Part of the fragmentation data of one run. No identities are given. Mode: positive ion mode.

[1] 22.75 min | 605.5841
299.3221(0.50), 300.2875(0.02),
346.3982(0.42), 569.6317(0.04),
570.6287(0.58), 586.8349(0.02),
588.5954(1.00)

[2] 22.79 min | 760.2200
149.0450(0.84), 184.0736(0.66),
221.0847(0.56), 281.0514(1.00),
283.0487(0.41), 299.0622(0.69),
341.0183(0.53), 343.0163(0.44),
359.0290(0.41), 417.0357(0.45)

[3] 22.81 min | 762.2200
149.0451(0.49), 184.0735(1.00),
281.0511(0.40), 283.0485(0.47),
299.0624(0.31), 301.0591(0.34),
343.0159(0.31), 357.0678(0.28),
361.0262(0.28), 638.5831(0.29)

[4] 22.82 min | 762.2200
281.0423(0.55), 282.0685(0.46),
283.0648(1.00), 431.2048(0.53),
432.1873(0.35), 504.1945(0.35),
505.1555(0.97), 506.1449(0.59),
507.1286(0.98), 638.6510(0.52)

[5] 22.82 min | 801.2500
184.0288(1.00), 185.0591(0.15),
782.7549(0.18), 783.7548(0.05)

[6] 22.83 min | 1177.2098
792.7219(0.12), 967.1508(0.09),
1041.2745(0.34), 1055.2589(0.11),
1128.2841(0.11), 1129.1577(0.56),
1142.7404(0.33), 1143.3717(1.00),
1145.2455(0.14), 1161.1854(0.16)

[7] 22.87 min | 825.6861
184.0759(1.00), 765.7523(0.10),
766.7200(0.30), 796.5123(0.06),
807.8174(0.22)

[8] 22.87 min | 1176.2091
1039.3639(0.12), 1040.3042(0.40),
1054.3386(0.10), 1070.1785(0.16),
1128.3816(0.60), 1141.6040(0.32),
1142.3414(1.00), 1144.3745(0.10),
1159.5750(0.09), 1160.2665(0.13)

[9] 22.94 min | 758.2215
149.0450(0.62), 184.0734(0.63),
221.0846(0.52), 225.0431(0.32),
281.0513(1.00), 299.0620(0.73),
341.0181(0.73), 355.0703(0.43),
359.0287(0.59), 415.0369(0.59)

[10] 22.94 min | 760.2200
149.0448(0.12), 184.0734(1.00),
221.0848(0.10), 281.0512(0.14),
283.0481(0.07), 299.0618(0.12),
341.0175(0.08), 359.0284(0.06),
361.0265(0.06), 417.0344(0.08)

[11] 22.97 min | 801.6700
184.0541(1.00), 185.0617(0.19),
186.0588(0.05), 782.6920(0.10),
783.8390(0.13), 801.6668(0.03)

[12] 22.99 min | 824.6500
125.0003(0.02), 184.0735(0.56),
824.6594(1.00)

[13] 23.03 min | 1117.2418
250.2529(0.10), 262.2533(1.00),
263.2567(0.41), 264.2687(0.09),
280.2650(0.11), 432.5179(0.06),
631.6212(0.14), 668.4420(0.07),
671.8072(0.07), 825.8291(0.06)

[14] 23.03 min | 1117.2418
612.3527(0.24), 613.6949(0.63),
614.6432(0.23), 630.6483(0.42),
631.6680(1.00), 955.9534(0.55),
995.0626(0.75), 1011.2378(0.54),
1069.2244(0.38), 1101.1954(0.84)

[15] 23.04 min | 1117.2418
250.2543(0.13), 262.2528(1.00),
263.2567(0.09), 264.2688(0.18),
280.2627(0.10), 541.2675(0.04),
612.6044(0.06), 614.6226(0.06),
630.6190(0.08), 655.1989(0.05)

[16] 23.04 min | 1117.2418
262.2699(0.33), 612.6736(0.71),
613.6936(0.40), 630.6287(1.00),
631.7326(0.35), 954.8542(0.48),
955.8035(0.29), 994.2369(0.35),
1010.1866(0.37), 1100.0847(0.35)

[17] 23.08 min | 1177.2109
478.5360(0.41), 803.6276(0.66),
851.9500(0.39), 1002.0379(0.44),
1071.0817(0.41), 1118.9480(1.00),
1131.2457(0.45), 1143.0573(0.56),
1145.9818(0.92), 1160.7946(0.91)

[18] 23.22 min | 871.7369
557.7888(0.04), 633.5765(0.10),
687.5748(0.07), 688.6025(1.00),
689.6278(0.06), 707.1205(0.05),
812.6031(0.65), 813.6749(0.38),
836.0012(0.06), 853.7024(0.09)

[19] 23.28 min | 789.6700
184.0625(1.00), 185.0651(0.18),
186.0907(0.03), 770.7556(0.16),
771.7700(0.08)

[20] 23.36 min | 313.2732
81.0890(0.24), 83.1145(0.26),
95.1027(0.35), 97.1220(0.19),
109.0989(0.27), 123.0706(0.25),
137.1000(0.18), 221.2172(0.11),
239.2221(0.89), 257.2449(1.00)

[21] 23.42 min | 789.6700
184.0407(1.00), 185.0580(0.23),
186.0150(0.07), 770.7627(0.07),
771.6882(0.14), 789.6816(0.02)

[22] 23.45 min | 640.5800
185.2046(0.03), 255.2310(0.11),
283.2633(1.00), 311.2944(0.13),
339.2864(0.03), 340.2924(0.05),
420.0286(0.03), 423.8264(0.03),
605.5425(0.04), 640.5867(0.39)

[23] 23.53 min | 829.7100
184.0925(1.00), 185.0740(0.25),
186.0352(0.10), 810.8918(0.03),
811.8005(0.27), 820.4554(0.02)

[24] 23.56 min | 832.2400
149.0451(0.16), 221.0848(0.34),
239.0952(0.11), 281.0515(0.32),
299.0623(0.25), 341.0183(0.17),
355.0706(1.00), 359.0289(0.12),
415.0373(0.22), 429.0891(0.11)

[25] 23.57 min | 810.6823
125.0001(0.03), 146.9820(0.09),
184.0736(1.00), 185.0773(0.02),
264.2691(0.05), 278.2852(0.03),
626.5837(0.27), 627.5890(0.34),
750.5786(0.11), 751.5825(0.14)

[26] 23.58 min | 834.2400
149.0450(0.50), 221.0845(0.61),
225.0431(0.21), 281.0511(0.54),
285.0095(0.22), 299.0621(0.39),
341.0176(0.22), 355.0702(1.00),
356.0704(0.49), 357.0682(0.67)

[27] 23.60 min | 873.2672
597.5342(0.06), 689.4447(0.10),
690.5810(0.12), 710.4558(0.09),
813.7303(1.00), 814.7262(0.41),
838.6931(0.07), 843.4871(0.10),
854.8876(0.16), 855.7909(0.24)

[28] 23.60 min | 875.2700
184.1968(0.24), 550.6758(0.11),
692.6406(0.24), 815.7750(1.00),
816.7381(0.70), 827.5622(0.11),
839.8573(0.11), 845.1744(0.47),
846.3187(0.10), 857.8564(0.10)

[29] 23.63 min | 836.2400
146.9818(0.12), 149.0450(0.15),
221.0845(0.15), 355.0705(0.13),
356.0705(0.13), 357.0675(0.25),
652.6013(1.00), 653.6044(0.28),
776.5936(0.35), 777.5959(0.11)

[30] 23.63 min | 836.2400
283.0371(0.05), 355.0518(0.13),
356.0719(0.14), 357.0840(0.32),
358.0704(0.13), 359.0432(0.07),
505.2125(0.06), 776.7105(1.00),
777.6884(0.55), 819.2916(0.05)

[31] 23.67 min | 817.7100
184.0697(1.00), 185.0752(0.31),
186.0687(0.10), 799.7589(0.16)

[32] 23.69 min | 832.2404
149.0450(0.32), 221.0846(0.44),
225.0433(0.17), 281.0514(0.42),
285.0099(0.18), 299.0620(0.31),
341.0182(0.25), 355.0704(1.00),
359.0290(0.18), 415.0368(0.22)

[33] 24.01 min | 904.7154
184.0568(1.00), 592.5583(0.07),
843.6240(0.15), 844.6541(0.85),
845.6467(0.29), 868.6694(0.06),
885.7142(0.10), 886.7233(0.12),
887.7728(0.05), 904.7231(0.65)

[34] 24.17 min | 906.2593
149.0451(0.42), 221.0848(0.67),
225.0434(0.35), 281.0515(0.48),
285.0099(0.26), 299.0622(0.35),
341.0184(0.73), 355.0706(1.00),
359.0289(0.59), 429.0891(0.30)

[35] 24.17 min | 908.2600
149.0450(0.65), 221.0845(0.91),
225.0432(0.51), 281.0512(0.55),
341.0179(0.76), 343.0163(0.39),
355.0703(1.00), 356.0708(0.45),
357.0682(0.57), 359.0288(0.62)

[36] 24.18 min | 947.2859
574.5967(0.27), 837.9204(0.24),
859.1295(0.25), 864.8586(0.77),
873.8526(0.25), 886.8058(0.89),
888.0148(0.41), 888.7658(0.77),
928.9097(1.00), 929.8677(0.45)

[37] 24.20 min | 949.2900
603.6080(0.37), 752.4963(0.30),
838.0513(0.34), 838.9019(0.35),
863.9405(1.00), 865.0235(0.46),
889.5326(0.39), 890.7859(0.48),
914.7242(0.37), 931.5431(0.69)

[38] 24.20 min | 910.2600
149.0450(0.73), 221.0845(0.90),
225.0432(0.47), 281.0512(0.50),
341.0175(0.56), 343.0160(0.80),
355.0710(0.66), 356.0713(0.49),
357.0681(1.00), 361.0266(0.61)

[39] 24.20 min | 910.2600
343.0664(0.20), 355.1087(0.28),
356.1003(0.23), 357.1042(0.47),
429.0480(0.42), 430.1082(0.46),
431.1019(1.00), 432.1824(0.42),
433.1717(0.33), 893.3411(0.18)

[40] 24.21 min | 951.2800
604.9591(0.28), 810.0409(0.31),
873.8353(0.34), 890.9176(0.45),
891.8274(0.28), 892.9006(0.56),
913.8532(0.31), 921.7917(0.28),
932.9255(1.00), 933.8294(0.99)

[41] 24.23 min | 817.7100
184.0442(1.00), 185.0383(0.26),
186.0416(0.09), 799.7348(0.28)

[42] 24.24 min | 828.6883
184.0590(1.00), 566.7031(0.02),
632.8223(0.03), 633.7850(0.02),
768.8849(0.03), 769.7289(0.02),
798.5641(0.32), 799.4283(0.19),
810.9573(0.03), 811.7432(0.02)

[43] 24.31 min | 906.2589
149.0450(0.20), 184.0735(1.00),
221.0847(0.27), 225.0434(0.15),
281.0514(0.19), 299.0619(0.12),
341.0180(0.33), 355.0705(0.41),
359.0287(0.24), 429.0884(0.13)

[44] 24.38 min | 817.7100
184.0730(1.00), 185.0548(0.27),
186.1289(0.10), 799.7764(0.26)

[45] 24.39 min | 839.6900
146.9819(0.08), 634.6406(0.02),
654.6160(0.08), 655.6191(0.33),
656.6234(0.85), 779.6124(0.24),
780.6148(1.00), 839.6903(0.23)

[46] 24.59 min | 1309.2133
1101.1986(0.05), 1115.2891(0.04),
1187.3241(0.02), 1189.0405(0.33),
1203.2430(0.03), 1275.6543(0.03),
1277.1453(1.00), 1292.4828(0.13),
1293.2706(0.33), 1309.2045(0.02)

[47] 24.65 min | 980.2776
149.0451(0.73), 221.0847(0.93),
225.0433(0.56), 281.0514(1.00),
285.0101(0.30), 299.0621(0.73),
341.0184(0.92), 355.0706(0.89),
359.0290(0.73), 415.0372(0.45)

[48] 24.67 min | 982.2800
149.0450(1.00), 221.0845(0.96),
225.0433(0.63), 281.0514(0.94),
299.0620(0.74), 341.0183(0.74),
355.0704(0.74), 357.0682(0.35),
359.0288(0.63), 415.0369(0.37)

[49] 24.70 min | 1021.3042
560.8925(0.57), 591.5312(0.74),
664.8541(0.49), 680.1258(0.62),
724.7754(0.80), 840.7429(0.44),
928.9608(1.00), 937.5326(0.92),
963.7779(0.51), 986.9459(0.47)

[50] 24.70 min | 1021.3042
781.1256(0.21), 839.7009(0.22),
848.1932(0.21), 918.8519(0.28),
936.2887(0.26), 953.1226(0.23),
961.7621(0.41), 962.8286(0.24),
964.0736(0.21), 1003.7565(1.00)

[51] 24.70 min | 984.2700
281.0394(0.57), 282.0746(0.42),
283.1360(0.48), 429.1717(0.50),
430.0801(0.58), 431.1209(1.00),
432.1655(0.42), 503.2533(0.41),
505.1446(0.84), 506.1310(0.48)

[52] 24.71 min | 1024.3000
640.7385(0.28), 829.4081(0.27),
839.9809(0.36), 841.5225(0.27),
939.6494(0.34), 964.0150(0.44),
965.0656(0.39), 967.1476(0.26),
1005.9435(0.56), 1007.4125(1.00)

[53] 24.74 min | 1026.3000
299.0681(0.28), 576.5760(0.26),
743.7785(0.32), 840.9891(0.33),
937.9965(0.29), 941.7000(0.35),
966.6710(0.73), 990.8624(0.25),
1008.3011(1.00), 1009.3296(0.30)

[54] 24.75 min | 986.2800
281.0167(0.47), 282.9833(0.70),
357.0803(0.43), 431.1150(1.00),
432.0609(0.68), 433.0551(0.84),
505.1389(0.61), 506.1049(0.72),
507.1210(0.87), 969.1119(0.59)

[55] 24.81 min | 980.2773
149.0450(0.71), 221.0844(0.89),
225.0433(0.51), 239.0947(0.32),
281.0513(0.93), 299.0619(0.72),
341.0180(1.00), 355.0707(0.88),
359.0287(0.61), 415.0376(0.40)

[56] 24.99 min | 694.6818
309.2963(0.36), 311.3409(0.44),
618.7405(0.11), 634.5707(0.08),
636.6954(0.44), 658.7806(0.10),
659.7673(0.06), 676.7474(1.00),
677.6144(0.26), 685.8096(0.07)

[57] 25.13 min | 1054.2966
149.0450(0.60), 221.0843(0.85),
225.0430(0.47), 281.0509(0.83),
285.0096(0.31), 299.0617(0.62),
341.0178(0.62), 355.0701(1.00),
359.0285(0.46), 415.0368(0.31)

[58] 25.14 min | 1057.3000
281.0515(0.46), 355.0487(1.00),
356.0518(0.82), 357.0632(0.54),
429.0954(0.34), 430.1016(0.43),
431.0605(0.37), 504.0994(0.33),
505.1124(0.31), 1040.1599(0.37)

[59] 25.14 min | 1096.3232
630.9174(0.41), 788.7577(0.42),
789.8445(0.71), 809.9921(0.52),
814.7353(0.58), 1035.5283(0.42),
1038.2108(0.90), 1067.4598(0.53),
1079.2305(1.00), 1080.1317(0.64)

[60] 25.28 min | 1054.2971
149.0450(0.59), 221.0842(0.82),
225.0433(0.46), 281.0512(0.77),
285.0093(0.32), 299.0619(0.52),
341.0180(0.64), 355.0702(1.00),
359.0288(0.40), 415.0363(0.34)

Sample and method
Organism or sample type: Homo sapiens
Instrument: LTQ Velos ETD
Run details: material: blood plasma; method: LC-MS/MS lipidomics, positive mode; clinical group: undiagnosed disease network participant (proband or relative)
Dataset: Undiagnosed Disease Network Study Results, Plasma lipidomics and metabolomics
